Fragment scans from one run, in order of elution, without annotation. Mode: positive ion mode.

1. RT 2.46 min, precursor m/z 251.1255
0-10%: 101.901
10-100%: 110.070; 120.079; 129.100; 163.037; 171.107; 189.088; 192.949; 196.137; 217.055; 217.105; 228.985; 229.994; 233.110; 235.066; 235.093; 251.126

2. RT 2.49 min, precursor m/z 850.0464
10-100%: 228.900; 245.935; 269.941; 281.167; 326.070; 368.135; 409.183; 411.944; 515.964; 543.950; 548.108; 549.183; 618.173; 675.961; 807.999; 809.001; 813.645; 850.037

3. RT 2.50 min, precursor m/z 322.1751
10-100%: 104.054; 147.115; 149.140; 176.998; 187.104; 200.108; 267.172; 275.083; 280.944; 283.047; 303.128; 304.086; 305.106; 305.179

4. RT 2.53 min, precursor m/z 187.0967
10-100%: 81.069; 123.080; 124.119; 141.092; 143.094; 151.076; 151.122; 151.981; 153.089; 165.985; 168.099; 169.082; 170.092; 171.101

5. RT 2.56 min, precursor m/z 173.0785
10-100%: 108.035; 109.064; 115.935; 132.099; 150.012; 157.087; 173.082

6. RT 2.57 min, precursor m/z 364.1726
10-100%: 106.050; 121.033; 153.052; 209.012; 211.075; 227.067; 228.099; 229.105; 235.072; 247.068; 249.091; 251.197; 255.081; 257.178; 275.113; 289.210; 293.122; 311.125

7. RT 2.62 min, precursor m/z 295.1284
0-10%: 107.901; 247.243; 280.877
10-100%: 99.056; 121.031; 139.050; 140.047; 151.044; 158.020; 179.141; 186.020; 190.137; 219.007; 277.088; 277.121; 279.127; 293.132; 295.128

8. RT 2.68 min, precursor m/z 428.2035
10-100%: 103.042; 104.105; 121.097; 129.102; 184.075; 194.088; 219.157; 249.166; 251.097; 251.141; 255.154; 279.124; 341.225; 352.200; 382.259; 408.044; 408.229; 428.202

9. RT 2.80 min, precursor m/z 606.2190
10-100%: 137.062; 161.056; 167.072; 197.077; 237.097; 285.117; 394.122; 427.177; 445.201; 455.793; 497.700; 507.160; 550.199; 556.240; 603.058; 603.737; 604.364; 606.220

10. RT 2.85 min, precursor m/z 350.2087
10-100%: 92.051; 101.056; 157.134; 169.046; 174.027; 218.966; 238.083; 238.129; 239.084; 249.163; 291.154; 295.181; 299.145; 307.109; 308.079; 308.113; 331.219; 333.305

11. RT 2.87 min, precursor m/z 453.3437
10-100%: 103.040; 104.106; 110.070; 122.147; 133.097; 137.080; 140.066; 173.076; 179.064; 181.044; 220.994; 285.077; 313.099; 331.118; 429.209; 435.335; 451.179; 453.340

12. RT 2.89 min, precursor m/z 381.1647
10-100%: 97.101; 115.074; 176.094; 206.097; 217.014; 285.141; 317.115; 323.008; 341.236; 345.147; 346.151; 350.285; 354.311; 362.194; 363.157; 364.166; 379.190; 381.167

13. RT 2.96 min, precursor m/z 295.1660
10-100%: 75.873; 87.046; 97.107; 104.942; 121.038; 125.095; 133.097; 139.049; 139.109; 140.051; 149.101; 153.089; 221.124; 253.114; 272.912; 279.131; 284.188; 295.167

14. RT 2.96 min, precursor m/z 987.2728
10-100%: 180.982; 181.054; 249.114; 325.030; 329.136; 331.151; 343.101; 351.153; 424.089; 435.152; 505.136; 506.211; 515.937; 534.156; 575.200; 640.092; 724.184; 925.773

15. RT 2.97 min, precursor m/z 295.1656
10-100%: 109.065; 125.064; 139.049; 139.080; 149.060; 155.110; 157.123; 159.091; 171.082; 193.015; 206.194; 207.005; 216.087; 242.911; 278.089; 283.040; 293.060; 295.165

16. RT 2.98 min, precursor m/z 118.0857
10-100%: 116.967; 118.086

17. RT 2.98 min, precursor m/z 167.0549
10-100%: 89.061; 125.982; 131.071; 148.979; 149.079; 150.015; 150.044; 151.022; 162.008; 167.058

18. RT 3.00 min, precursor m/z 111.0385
10-100%: 88.024; 93.042; 99.014

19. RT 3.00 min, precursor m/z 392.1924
10-100%: 111.048; 127.075; 151.100; 167.034; 167.073; 177.090; 193.084; 217.131; 221.059; 255.119; 260.155; 260.187; 277.194; 285.114; 341.089; 371.177; 375.202; 378.343

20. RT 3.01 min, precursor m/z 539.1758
10-100%: 130.035; 167.072; 181.049; 182.107; 197.081; 237.112; 242.116; 259.085; 267.156; 341.119; 357.140; 395.485; 399.114; 479.235; 482.068; 498.494; 531.247; 535.154

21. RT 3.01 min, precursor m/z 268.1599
10-100%: 97.099; 117.090; 145.053; 151.044; 158.961; 162.033; 165.161; 175.130; 192.135; 203.066; 222.160; 228.997; 246.091; 249.144; 250.112; 251.153; 259.133; 268.161

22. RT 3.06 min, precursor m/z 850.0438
10-100%: 175.984; 228.910; 236.962; 247.934; 267.998; 270.850; 279.170; 328.162; 374.113; 381.971; 439.092; 531.243; 533.157; 547.221; 678.519; 808.005; 808.994; 850.043

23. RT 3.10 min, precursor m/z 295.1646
0-10%: 111.868; 211.170; 263.280
10-100%: 121.040; 139.049; 151.032; 157.137; 167.108; 185.094; 219.169; 229.979; 243.069; 249.753; 277.115; 277.161; 279.958; 293.166; 295.166

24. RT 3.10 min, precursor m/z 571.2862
10-100%: 137.062; 152.070; 167.066; 175.073; 181.047; 193.090; 205.056; 233.115; 247.162; 285.133; 310.148; 311.196; 405.193; 406.187; 423.231; 428.303; 461.076; 569.251

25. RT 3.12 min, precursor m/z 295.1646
0-10%: 153.059; 167.113
10-100%: 93.868; 121.040; 133.086; 139.051; 170.889; 187.945; 197.124; 232.052; 236.008; 257.095; 273.138; 275.110; 295.165

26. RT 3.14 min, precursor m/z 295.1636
10-100%: 114.089; 121.036; 129.053; 139.046; 145.101; 165.051; 169.049; 177.053; 196.148; 222.071; 234.061; 235.130; 248.091; 248.129; 255.231; 276.110; 283.020; 295.168

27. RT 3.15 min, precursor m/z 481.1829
10-100%: 99.083; 137.058; 168.061; 194.074; 213.116; 226.154; 253.148; 285.138; 287.189; 297.114; 298.125; 325.069; 337.107; 355.098; 367.171; 373.149; 466.212; 479.261

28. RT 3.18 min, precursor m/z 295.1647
0-10%: 85.071; 97.099; 109.064; 121.040; 139.110; 142.999; 147.112; 215.173; 236.005; 237.228; 251.068; 261.104; 263.245; 265.083; 277.148; 287.748
10-100%: 139.050; 295.165

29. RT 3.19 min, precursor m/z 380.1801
10-100%: 133.083; 155.095; 170.110; 181.043; 183.068; 190.118; 190.943; 226.884; 226.995; 232.130; 247.146; 247.875; 248.139; 319.001; 322.130; 364.179; 373.840; 377.176

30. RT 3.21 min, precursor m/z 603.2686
0-10%: 153.062; 167.095; 205.091; 228.057; 229.118; 355.146; 375.141; 395.205; 415.225; 505.241
10-100%: 167.069; 211.098; 227.057; 245.069; 263.083; 286.098; 415.164; 416.170

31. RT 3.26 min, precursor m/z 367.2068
10-100%: 106.048; 125.064; 139.045; 161.081; 175.112; 177.117; 191.092; 197.130; 240.911; 295.102; 309.158; 321.174; 327.076; 351.234; 364.160; 365.136; 365.189; 367.205

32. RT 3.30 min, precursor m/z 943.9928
10-100%: 182.080; 258.116; 279.041; 285.020; 309.140; 313.113; 401.031; 443.971; 510.124; 604.250; 662.955; 703.012; 752.771; 781.194; 808.307; 831.095; 905.041; 943.999

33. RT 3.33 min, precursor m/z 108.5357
0-10%: 88.673
10-100%: 95.016; 98.511; 99.069; 100.282

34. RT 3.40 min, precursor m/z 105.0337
10-100%: 95.049; 105.034

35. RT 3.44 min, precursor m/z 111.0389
10-100%: 88.022; 96.009; 97.026; 108.019

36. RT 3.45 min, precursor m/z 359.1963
10-100%: 105.033; 115.036; 124.915; 125.098; 160.141; 163.077; 173.131; 189.113; 212.099; 217.119; 243.159; 247.178; 279.127; 288.008; 289.204; 317.129; 327.108; 342.159

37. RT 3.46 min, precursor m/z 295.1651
10-100%: 115.109; 119.082; 121.040; 121.099; 139.110; 159.056; 161.068; 168.112; 180.148; 220.126; 242.140; 246.157; 273.102; 277.153; 277.247; 278.157; 280.208; 295.166

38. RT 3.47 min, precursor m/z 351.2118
10-100%: 104.108; 109.062; 135.077; 140.066; 152.101; 153.089; 179.067; 185.113; 210.112; 241.087; 246.132; 315.072; 327.212; 333.205; 333.285; 334.208; 334.298; 349.202

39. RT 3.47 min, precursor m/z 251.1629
10-100%: 101.060; 150.939; 168.040; 171.040; 174.119; 190.071; 233.174; 251.163

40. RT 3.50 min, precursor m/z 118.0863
10-100%: 99.077; 118.085

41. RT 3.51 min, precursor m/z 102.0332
10-100%: 79.018; 83.050; 88.027; 91.005; 97.027

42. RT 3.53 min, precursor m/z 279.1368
10-100%: 105.072; 113.060; 121.042; 131.048; 146.972; 156.010; 183.103; 206.160; 208.053; 211.073; 218.114; 225.102; 237.060; 237.094; 238.093; 243.156; 250.127; 277.217

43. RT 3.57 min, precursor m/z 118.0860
10-100%: 78.392; 118.085

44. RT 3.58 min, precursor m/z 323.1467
10-100%: 122.048; 135.077; 135.102; 155.105; 165.054; 220.103; 221.148; 227.115; 230.196; 273.095; 280.218; 289.193; 291.191; 307.155; 307.256; 309.060; 321.177; 323.148

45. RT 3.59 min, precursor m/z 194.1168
10-100%: 105.070; 133.086; 163.032; 176.086

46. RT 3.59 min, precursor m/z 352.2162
10-100%: 99.044; 115.040; 117.088; 133.083; 160.066; 189.091; 191.106; 207.108; 227.118; 254.047; 268.978; 273.146; 275.826; 315.164; 331.209; 335.160; 335.189; 352.215

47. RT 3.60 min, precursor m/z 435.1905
0-10%: 80.949; 111.100; 133.065; 147.049; 161.061; 163.040; 203.105; 219.142; 235.102; 244.152; 253.113; 347.181; 403.243
10-100%: 107.052; 121.039; 417.178; 418.185; 435.193

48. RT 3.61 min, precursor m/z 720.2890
10-100%: 107.054; 138.034; 151.078; 153.061; 163.078; 168.073; 181.049; 199.057; 229.169; 253.050; 298.129; 343.098; 343.193; 389.186; 403.075; 485.175; 512.240; 702.379

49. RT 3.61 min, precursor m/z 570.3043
10-100%: 91.081; 102.068; 177.120; 184.074; 186.080; 281.077; 303.088; 311.146; 318.706; 325.069; 330.984; 461.186; 485.289; 506.300; 529.498; 567.318; 568.311; 570.296

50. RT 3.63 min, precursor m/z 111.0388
10-100%: 96.007; 99.010

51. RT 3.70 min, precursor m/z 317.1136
10-100%: 97.029; 97.063; 98.984; 99.042; 107.053; 111.079; 134.018; 138.970; 158.938; 163.116; 176.028; 189.009; 191.100; 249.025; 283.180; 284.168; 309.060; 317.114

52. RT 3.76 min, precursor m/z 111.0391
10-100%: 79.018; 82.024; 87.006; 88.025; 91.028; 97.030; 111.042

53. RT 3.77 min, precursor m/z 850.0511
10-100%: 125.058; 192.044; 219.136; 239.060; 259.091; 312.031; 357.131; 421.036; 449.214; 492.172; 548.098; 607.240; 655.977; 690.267; 695.979; 808.001; 809.002; 850.048

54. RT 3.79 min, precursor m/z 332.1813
10-100%: 107.052; 114.102; 125.060; 149.060; 177.096; 185.091; 200.074; 211.069; 253.094; 253.126; 264.973; 277.117; 279.191; 288.092; 297.134; 297.165; 316.167; 332.183

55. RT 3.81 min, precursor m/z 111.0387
10-100%: 74.951; 77.063; 78.002; 87.003; 88.022; 96.013; 96.098; 96.966; 99.012; 101.849

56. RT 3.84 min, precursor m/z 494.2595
10-100%: 87.046; 125.046; 133.087; 153.086; 153.911; 169.090; 217.075; 245.163; 251.150; 265.177; 267.130; 380.229; 426.951; 456.299; 457.242; 462.259; 464.694; 494.267

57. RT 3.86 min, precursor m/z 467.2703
10-100%: 137.059; 139.048; 145.098; 149.098; 173.150; 179.024; 187.093; 269.102; 297.155; 319.065; 335.190; 431.223; 449.230; 457.803; 464.270; 465.202; 465.274; 467.275

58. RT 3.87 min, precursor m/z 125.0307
10-100%: 90.020; 97.026; 108.074

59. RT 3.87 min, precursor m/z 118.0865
10-100%: 86.485; 118.085

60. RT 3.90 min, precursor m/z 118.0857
0-10%: 99.044
10-100%: 118.087

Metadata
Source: Homo sapiens
MS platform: maXis
Method: C18 positive ESI, maXis Q-TOF
Material: skin swab, Foot
Treatment: common beauty products applied
Time: week 5.5
Clinical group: healthy
Dataset: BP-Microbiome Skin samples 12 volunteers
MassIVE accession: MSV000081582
